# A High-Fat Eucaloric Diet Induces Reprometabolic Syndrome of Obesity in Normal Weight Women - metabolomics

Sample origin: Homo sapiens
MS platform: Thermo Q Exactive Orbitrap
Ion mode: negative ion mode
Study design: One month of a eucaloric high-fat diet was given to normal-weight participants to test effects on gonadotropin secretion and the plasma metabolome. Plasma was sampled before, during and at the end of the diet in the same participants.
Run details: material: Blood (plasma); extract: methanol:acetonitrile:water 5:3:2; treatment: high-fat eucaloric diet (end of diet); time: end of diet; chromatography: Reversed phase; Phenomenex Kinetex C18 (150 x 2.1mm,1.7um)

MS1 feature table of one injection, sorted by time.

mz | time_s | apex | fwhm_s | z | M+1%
73.028 | 39 | 2.3e5 | 6 | - | -
310.115 | 39 | 1.9e5 | 2 | - | -
117.040 | 39 | 1.8e5 | 2 | - | -
247.023 | 39 | 1.7e5 | 2 | - | -
141.018 | 39 | 1.7e5 | 2 | - | -
299.098 | 39 | 1.7e5 | 2 | - | -
87.044 | 39 | 1.7e5 | 9 | - | -
304.000 | 39 | 1.6e5 | 6 | - | -
99.007 | 39 | 1.5e5 | 2 | - | -
237.061 | 39 | 1.5e5 | 1 | - | -
83.012 | 39 | 1.4e5 | 1 | - | -
347.107 | 39 | 1.3e5 | 2 | - | -
222.062 | 39 | 1.0e5 | 2 | - | -
342.140 | 39 | 9.9e4 | 1 | - | -
271.067 | 39 | 9.7e4 | 2 | - | -
300.076 | 39 | 8.9e4 | 1 | - | -
147.029 | 39 | 8.5e4 | 2 | - | -
226.057 | 39 | 8.3e4 | 1 | - | -
320.158 | 39 | 8.0e4 | 1 | - | -
316.117 | 39 | 7.8e4 | 2 | - | -
99.044 | 39 | 7.5e4 | 2 | - | -
302.101 | 39 | 7.1e4 | 2 | - | -
204.980 | 39 | 7.0e4 | 1 | - | -
97.028 | 39 | 7.0e4 | 2 | - | -
167.082 | 39 | 7.0e4 | 1 | - | -
98.034 | 39 | 6.0e4 | 4 | - | -
461.085 | 39 | 5.9e4 | 2 | - | -
402.165 | 39 | 5.9e4 | 1 | - | -
395.096 | 39 | 5.8e4 | 1 | - | -
112.003 | 39 | 5.4e4 | 3 | - | -
242.052 | 39 | 5.3e4 | 3 | - | -
344.075 | 39 | 5.2e4 | 2 | - | -
156.027 | 39 | 5.0e4 | 2 | - | -
107.034 | 39 | 4.3e4 | 2 | - | -
261.979 | 39 | 3.9e4 | 4 | - | -
137.046 | 39 | 2.5e4 | 3 | - | -
102.055 | 39 | 3.5e5 | 2 | - | -
95.012 | 39 | 3.2e5 | 2 | - | -
144.065 | 39 | 1.9e5 | 2 | - | -
357.104 | 39 | 1.7e5 | 2 | - | -
307.115 | 39 | 1.7e5 | 2 | - | -
282.120 | 39 | 1.6e5 | 1 | - | -
157.036 | 39 | 1.6e5 | 2 | - | -
151.060 | 39 | 1.4e5 | 2 | - | -
218.067 | 39 | 1.1e5 | 2 | - | -
381.101 | 39 | 1.1e5 | 3 | - | -
132.065 | 39 | 1.0e5 | 2 | - | -
201.038 | 39 | 9.9e4 | 5 | - | -
287.086 | 39 | 7.2e4 | 2 | - | -
139.983 | 39 | 7.1e4 | 1 | - | -
321.081 | 39 | 6.9e4 | 3 | - | -
261.059 | 39 | 6.5e4 | 4 | - | -
200.053 | 39 | 6.3e4 | 2 | - | -
296.992 | 39 | 5.8e4 | 2 | - | -
170.043 | 39 | 5.3e4 | 2 | - | -
341.109 | 39 | 5.3e4 | 2 | - | -
488.035 | 39 | 4.5e4 | 4 | - | -
139.000 | 39 | 4.4e4 | 5 | - | -
217.048 | 39 | 4.4e4 | 3 | - | -
255.072 | 39 | 4.4e4 | 2 | - | -
306.167 | 40 | 1.8e5 | 2 | - | -
340.161 | 40 | 1.6e5 | 2 | - | -
176.092 | 40 | 1.0e5 | 2 | - | -
366.109 | 40 | 9.2e4 | 2 | - | -
162.076 | 40 | 8.0e4 | 2 | - | -
386.167 | 40 | 5.7e4 | 1 | - | -
547.169 | 40 | 3.6e4 | 1 | - | -
247.044 | 40 | 3.1e4 | 3 | - | -
199.037 | 40 | 1.5e5 | 1 | - | -
196.074 | 40 | 1.4e5 | 2 | - | -
151.039 | 40 | 1.1e5 | 2 | - | -
142.050 | 40 | 1.0e5 | 2 | - | -
222.098 | 40 | 1.0e5 | 2 | - | -
198.071 | 40 | 5.4e4 | 1 | - | -
134.027 | 40 | 2.0e5 | 2 | - | -
151.025 | 40 | 1.2e5 | 1 | - | -
215.041 | 40 | 9.1e4 | 2 | - | -
239.023 | 40 | 2.8e4 | 5 | - | -
463.094 | 40 | 2.4e4 | 2 | - | -
382.980 | 40 | 2.0e4 | 6 | - | -
279.039 | 41 | 2.6e5 | 1 | - | -
157.086 | 41 | 2.1e5 | 1 | - | -
140.009 | 41 | 1.7e5 | 1 | - | -
328.108 | 41 | 1.6e5 | 1 | - | -
245.078 | 41 | 1.5e5 | 1 | - | -
310.151 | 41 | 1.5e5 | 2 | - | -
159.893 | 41 | 1.5e5 | 54 | - | -
156.894 | 41 | 1.4e5 | 55 | - | -
202.048 | 41 | 1.4e5 | 1 | - | -
143.070 | 41 | 1.4e5 | 2 | - | -
159.102 | 41 | 1.3e5 | 1 | - | -
137.023 | 41 | 1.3e5 | 1 | - | -
238.025 | 41 | 1.1e5 | 1 | - | -
182.045 | 41 | 1.1e5 | 1 | - | -
158.892 | 41 | 9.5e4 | 55 | - | -
161.893 | 41 | 9.4e4 | 53 | - | -
248.054 | 41 | 8.5e4 | 1 | - | -
184.058 | 41 | 8.4e4 | 1 | - | -
382.113 | 41 | 8.4e4 | 1 | - | -
145.086 | 41 | 8.2e4 | 1 | - | -
